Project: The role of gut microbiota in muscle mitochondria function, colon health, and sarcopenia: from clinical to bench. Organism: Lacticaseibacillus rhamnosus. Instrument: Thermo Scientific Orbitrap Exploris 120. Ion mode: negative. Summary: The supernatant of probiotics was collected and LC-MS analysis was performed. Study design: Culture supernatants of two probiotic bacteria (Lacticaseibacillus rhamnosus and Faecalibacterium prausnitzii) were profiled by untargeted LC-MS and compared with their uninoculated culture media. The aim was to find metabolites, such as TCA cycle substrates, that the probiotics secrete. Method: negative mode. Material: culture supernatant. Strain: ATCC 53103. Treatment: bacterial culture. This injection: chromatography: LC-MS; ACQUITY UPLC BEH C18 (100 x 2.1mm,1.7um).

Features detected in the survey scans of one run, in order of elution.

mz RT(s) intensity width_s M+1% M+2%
737.4 23 3.1e5 3 - -
673.4 23 2.8e5 3 - -
781.4 23 2.4e5 3 - -
804.4 23 2.2e5 4 - -
391.2 23 1.9e5 2 - -
540.3 23 1.1e5 3 - -
252.0 24 4.7e5 3 - -
693.4 24 4.0e5 3 - -
513.3 24 3.0e5 4 - -
244.1 25 9.9e5 3 - -
237.0 25 9.2e5 3 - -
267.2 25 1.5e6 3 - -
213.0 25 7.5e5 5 - -
232.0 25 6.6e5 4 - -
377.2 25 5.2e5 5 - -
296.2 25 5.2e5 6 - -
463.3 26 1.5e6 3 - -
139.0 26 1.4e6 3 - -
102.0 26 1.3e6 3 - -
258.0 26 9.0e5 5 - -
173.1 26 8.8e5 4 - -
427.3 26 5.1e5 5 - -
122.1 26 3.1e5 3 - -
132.0 26 1.2e5 4 - -
177.0 27 1.5e6 3 - -
117.0 27 1.4e6 3 - -
430.3 27 1.1e6 4 - -
303.2 27 1.0e6 3 - -
381.2 28 1.2e6 4 - -
202.0 28 1.1e6 3 - -
390.2 28 1.0e6 2 - -
332.2 28 8.0e5 3 - -
265.0 28 7.1e5 4 - -
220.1 28 7.0e5 4 - -
178.1 28 6.4e5 10 - -
459.3 28 6.4e5 3 - -
251.1 28 4.9e5 5 - -
337.2 28 3.5e5 5 - -
425.2 28 3.4e5 4 - -
307.2 28 3.1e5 5 - -
341.1 28 2.4e5 7 - -
110.0 28 2.1e5 5 - -
338.1 28 1.9e5 4 - -
339.1 28 1.8e5 5 - -
350.1 28 1.4e5 7 - -
179.0 28 1.4e6 3 - -
417.2 28 1.4e6 2 - -
309.1 28 1.3e6 5 - -
248.1 28 1.1e6 3 - -
585.3 28 5.5e5 4 - -
311.1 28 5.0e5 3 - -
605.3 28 4.5e5 10 - -
206.1 28 3.7e5 9 - -
100.0 28 3.1e5 4 - -
477.2 28 1.5e5 5 - -
271.2 29 1.2e6 3 - -
196.1 29 1.1e6 13 - -
140.0 29 9.7e5 3 - -
109.0 29 8.0e5 9 - -
443.3 29 5.6e5 5 - -
649.4 29 4.7e5 7 - -
716.4 29 3.7e5 5 - -
737.4 29 3.3e5 8 - -
253.1 29 2.8e5 8 - -
180.1 30 1.5e6 7 - -
327.1 30 1.3e6 3 - -
247.1 30 9.2e5 5 - -
405.1 30 8.0e5 3 - -
328.1 30 7.3e5 3 - -
821.4 30 6.7e5 7 - -
310.1 30 5.2e5 5 - -
375.1 30 3.7e5 3 - -
760.4 30 2.3e5 8 - -
486.2 30 2.2e5 3 - -
777.4 30 7.6e5 7 - -
348.1 30 5.7e5 4 - -
865.5 30 3.5e5 7 - -
324.1 30 2.4e5 12 - -
334.1 30 1.8e5 11 - -
144.0 31 1.4e6 3 - -
103.0 31 8.7e5 3 - -
394.2 31 5.9e5 3 - -
208.1 32 1.3e6 5 - -
210.1 32 1.0e6 12 - -
781.4 32 1.9e5 7 - -
342.3 32 1.5e5 4 - -
805.4 32 9.8e4 3 - -
213.1 32 6.5e5 3 - -
252.1 32 4.6e5 17 - -
205.0 32 3.9e5 11 - -
106.0 32 3.8e5 3 - -
96.0 32 2.6e5 12 - -
673.4 32 1.9e5 5 - -
866.5 32 1.6e5 6 - -
193.1 33 1.5e6 3 - -
311.2 33 1.3e6 4 - -
292.1 33 1.2e6 5 - -
219.0 33 9.8e5 3 - -
263.1 33 8.6e5 5 - -
302.1 33 2.7e5 5 - -
155.1 33 1.2e6 3 - -
241.1 33 1.0e6 3 - -
291.1 33 7.0e5 3 - -
137.0 33 5.3e5 3 - -
396.1 33 4.0e5 3 - -
266.1 33 3.1e5 11 - -
527.3 33 2.9e5 6 45 -
339.2 33 2.5e5 5 - -
445.1 33 2.3e5 6 - -
159.0 34 1.5e6 3 - -
204.1 34 1.3e6 4 - -
176.1 34 1.3e6 7 - -
348.1 34 8.7e5 3 - -
160.1 34 8.7e5 4 - -
229.0 34 8.4e5 5 - -
475.3 34 8.0e5 3 - -
323.1 34 7.7e5 4 - -
341.3 34 5.1e5 7 28 -
303.1 34 3.7e5 3 - -
352.1 34 2.4e5 4 - -
434.2 34 2.0e5 5 - -
174.1 34 1.9e5 5 - -
417.3 34 1.4e5 3 - -
150.1 35 1.4e6 4 - -
357.1 35 1.0e6 5 - -
469.2 35 1.0e6 4 22 -
298.1 35 3.5e5 5 - -
425.2 35 2.6e5 3 - -
99.0 35 1.3e6 5 - -
278.1 35 1.2e6 4 - -
97.0 35 1.1e6 5 - -
309.2 35 6.7e5 5 - -
319.2 35 5.5e5 5 - -
321.0 35 4.7e5 3 - -
306.1 35 4.3e5 12 - -
477.3 35 4.2e5 3 - -
461.3 35 3.6e5 3 - -
330.2 35 3.4e5 4 - -
496.3 35 2.7e5 6 - -
356.1 35 1.3e5 7 - -
431.2 35 1.1e5 4 - -
384.1 35 9.9e4 5 - -
513.3 36 1.5e6 8 31 -
228.1 36 9.8e5 5 - -
397.3 36 7.3e5 3 - -
289.1 36 3.3e5 3 - -
265.2 36 3.3e5 4 - -
395.2 36 2.9e5 5 - -
320.1 36 2.9e5 4 - -
332.9 36 1.3e5 5 - -
198.1 37 1.5e6 3 - -
246.1 37 4.1e5 9 - -
571.3 37 2.4e5 3 - -
118.0 37 1.7e5 5 - -
437.2 37 1.5e5 5 - -
392.2 38 1.2e6 3 - -
248.1 38 8.7e5 5 - -
248.6 38 2.7e5 3 - -
473.3 38 1.4e6 3 24 -
151.0 38 8.7e5 8 - -
453.1 38 7.2e5 7 - -
540.3 38 5.5e5 3 - -
335.1 38 4.8e5 5 - -
185.1 39 1.5e6 3 - -
413.1 39 1.5e6 3 - -
122.0 39 1.3e6 3 - -
155.1 39 1.3e6 3 - -
438.2 39 1.1e6 3 - -
584.3 39 8.1e5 4 - -
304.1 39 6.4e5 5 - -
441.2 39 6.3e5 5 - -
541.3 39 6.2e5 3 - -
374.1 39 4.8e5 5 - -
237.1 39 3.4e5 4 - -
312.1 39 2.9e5 13 - -
422.1 39 2.4e5 3 - -
387.1 39 1.2e6 4 - -
287.2 39 8.7e5 3 - -
287.1 39 8.4e5 5 - -
479.3 39 7.1e5 3 - -
707.4 39 5.9e5 3 - -
91.1 39 4.5e5 4 - -
174.1 39 3.9e5 3 - -
385.1 40 9.8e5 5 - -
501.3 40 9.7e5 3 - -
103.1 40 7.5e5 5 - -
628.3 41 1.2e6 5 - -
471.1 41 5.9e5 5 - -
436.2 41 3.3e5 5 - -
373.1 41 1.4e6 5 - -
588.3 41 6.4e5 4 - -
345.1 41 6.0e5 7 - -
585.3 41 4.0e5 6 - -
927.5 41 3.9e5 5 - -
884.5 41 3.7e5 7 - -
452.2 41 3.3e5 5 - -
141.0 42 1.4e6 7 - -
537.2 42 9.3e5 6 29 -
369.1 42 8.6e5 7 - -
341.1 42 4.6e5 9 - -
145.0 42 4.2e5 18 - -
839.4 43 1.1e6 5 55 -
324.1 43 3.1e5 3 - -
76.6 43 2.5e5 3 - -
400.1 43 1.0e6 7 - -
264.1 43 6.9e5 7 - -
883.5 43 5.2e5 9 - -
136.0 44 7.0e5 5 - -
284.1 44 4.2e5 5 - -
629.3 44 3.7e5 5 - -
189.0 44 2.0e5 4 - -
716.4 45 1.5e6 5 - -
761.4 45 7.2e5 4 - -
632.3 45 6.9e5 6 - -
370.1 45 5.9e5 5 - -
348.2 45 3.7e5 4 - -
412.2 45 2.7e5 3 - -
450.1 45 1.9e5 5 - -
177.0 45 1.5e6 4 - -
355.1 45 6.5e5 4 - -
261.0 45 3.7e5 3 - -
160.1 45 2.9e5 4 - -
207.0 45 2.7e5 9 - -
109.0 45 2.5e5 12 - -
393.1 45 2.5e5 3 - -
81.5 45 2.2e5 3 - -
359.2 46 1.1e6 4 - -
171.1 46 8.5e5 5 - -
301.1 46 7.3e5 13 21 -
336.1 46 6.8e5 4 - -
204.1 46 1.9e5 4 - -
314.2 47 1.4e6 4 13 -
263.2 47 1.0e6 8 - -
323.1 47 8.2e5 4 - -
676.4 47 5.0e5 6 - -
418.1 47 1.4e5 5 - -
254.1 47 1.2e6 5 - -
851.5 47 2.3e5 3 - -
193.1 47 2.1e5 5 - -
209.1 47 1.9e5 6 - -
231.1 48 1.1e6 5 - -
305.1 48 9.2e5 4 - -
172.1 48 9.2e5 12 - -
214.1 48 8.3e5 7 - -
269.1 48 7.5e5 13 - -
503.3 48 7.3e5 10 - -
717.4 48 7.2e5 6 - -
338.1 48 4.3e5 3 - -
753.4 48 4.1e5 3 - -
780.4 48 3.6e5 9 - -
242.5 48 3.3e5 3 - -
170.0 48 3.1e5 11 - -
262.1 48 2.3e5 9 - -
74.0 48 1.6e5 11 - -
760.4 49 1.2e6 6 - -
127.1 49 9.5e5 5 - -
395.1 49 6.1e5 2 - -
128.1 49 5.4e5 10 - -
721.4 49 4.4e5 3 - -
123.0 49 4.1e5 15 - -
203.1 49 3.8e5 7 - -
266.1 49 1.4e5 22 - -
245.0 50 9.3e5 3 - -
152.0 50 4.1e5 5 - -
194.1 50 2.6e5 4 - -
306.1 50 1.6e5 7 - -
387.1 51 1.1e6 5 22 -
351.2 51 1.0e6 5 24 -
395.2 51 9.9e5 3 15 -
720.4 51 4.2e5 7 - -
232.0 51 3.1e5 8 - -
315.1 51 2.8e5 11 - -
225.1 51 5.8e5 5 - -
282.1 51 4.7e5 11 - -
206.1 51 2.9e5 21 - -
224.1 52 1.0e6 9 - -
336.1 52 1.0e6 3 - -
270.1 52 7.7e5 7 - -
137.9 52 2.1e5 23 - -
737.4 53 9.9e5 9 49 -
135.0 53 9.7e5 3 - -
334.2 53 8.4e5 6 - -
804.4 53 7.3e5 9 - -
447.2 53 4.3e5 13 - -
289.1 53 3.0e5 4 - -
897.5 53 2.6e5 3 - -
406.2 53 2.6e5 3 - -
308.0 53 2.0e5 8 - -
504.3 53 1.9e5 10 - -
441.2 53 1.7e5 3 - -
824.4 53 3.1e5 7 - -
773.4 53 1.9e5 5 - -
677.4 53 1.2e5 5 - -
181.1 54 2.6e5 9 - -
419.1 54 2.1e5 4 - -
740.4 54 1.6e5 3 - -
288.1 54 1.6e5 8 - -
221.1 55 1.3e6 12 - -
459.2 55 1.0e6 5 28 -
199.1 55 6.8e5 5 - -
765.4 55 5.6e5 11 - -
154.0 55 4.8e5 9 - -
371.2 55 2.6e5 13 - -
797.4 55 2.3e5 5 - -
362.1 55 2.1e5 5 - -
412.2 55 2.1e5 3 - -
137.0 55 2.0e5 5 - -
527.3 55 1.7e5 10 - -
405.1 55 1.7e5 6 - -
433.2 55 1.4e5 8 - -
481.2 55 1.4e5 17 - -
302.1 55 1.2e5 3 - -
230.1 55 1.5e6 3 - -
227.1 55 1.3e6 3 - -
290.1 55 9.9e5 7 - -
171.0 55 5.9e5 5 - -
157.1 55 5.1e5 3 - -
857.4 55 4.9e5 5 67 -
868.4 55 2.8e5 5 - -
764.4 55 2.5e5 11 - -
316.1 55 1.3e5 7 - -
809.4 56 9.5e5 5 44 -
781.4 56 8.0e5 7 39 -
368.1 56 5.3e5 4 - -
174.0 56 3.9e5 3 - -
340.1 56 3.7e5 5 - -
104.0 56 2.3e5 3 - -
467.2 56 1.9e5 5 - -
357.1 56 1.6e5 10 - -
331.1 56 1.0e5 11 - -
337.1 57 8.3e5 5 - -
901.4 57 7.5e5 4 44 -
229.1 57 7.4e5 5 - -
242.5 57 7.2e5 5 - -
108.0 57 5.6e5 7 - -
178.0 57 4.1e5 5 - -
817.4 57 3.9e5 5 - -
853.5 57 3.4e5 8 - -
945.5 57 2.7e5 5 44 -
938.5 57 2.4e5 8 - -
327.2 57 2.4e5 5 - -
445.2 57 2.0e5 9 - -
80.0 57 6.8e5 8 - -
377.1 57 2.2e5 3 - -
280.1 57 1.7e5 7 - -
196.1 58 9.6e5 7 - -
329.2 58 8.4e5 10 - -
300.0 58 5.0e5 4 - -
848.5 59 4.7e5 9 - -
209.1 59 3.4e5 8 - -
369.1 59 3.0e5 5 - -
939.5 59 1.0e5 5 - -
144.1 59 9.9e4 19 - -
865.5 59 1.2e6 9 38 12
190.1 59 6.9e5 5 - -
336.1 59 5.7e5 4 - -
343.1 59 5.7e5 5 - -
937.5 59 4.9e5 7 - -
247.1 59 1.6e5 7 - -
448.2 59 1.0e5 5 - -
265.1 60 8.7e5 9 - -
164.1 60 3.3e5 28 - -
259.2 60 3.2e5 5 - -
363.1 60 2.6e5 7 - -
312.1 60 1.5e5 14 - -
808.5 60 1.4e5 9 - -
255.1 61 1.4e6 5 - -
224.1 61 1.0e6 5 15 -
156.0 61 5.4e5 5 - -
409.1 61 5.3e5 5 24 -
314.1 61 4.1e5 6 - -
825.5 61 4.0e5 11 43 -
157.1 61 1.4e6 9 - -
237.1 61 7.8e5 5 - -
140.0 61 7.0e5 5 - -
303.1 61 5.8e5 14 - -
84.0 61 5.6e5 12 - -
315.1 61 3.3e5 5 - -
98.0 61 3.3e5 35 - -
373.2 61 3.1e5 7 28 -
416.1 61 3.0e5 4 - -
389.2 61 2.9e5 5 - -
423.1 61 1.7e5 3 - -
308.1 61 1.3e5 16 - -
460.2 61 1.3e5 3 - -
244.1 62 1.1e6 7 - -
322.1 62 8.2e5 5 - -
227.1 62 7.3e5 7 - -
223.1 62 3.0e5 11 - -
407.1 62 2.1e5 10 - -
342.1 62 1.3e5 10 - -
438.2 63 9.8e5 5 27 -
351.2 63 6.3e5 5 - -
382.1 63 5.4e5 7 - -
462.2 63 5.3e5 5 30 -
176.1 63 1.5e5 7 - -
100.0 63 1.2e5 10 - -
283.1 63 1.4e6 7 - -
375.1 63 1.3e6 5 18 -
236.1 63 1.1e6 7 - -
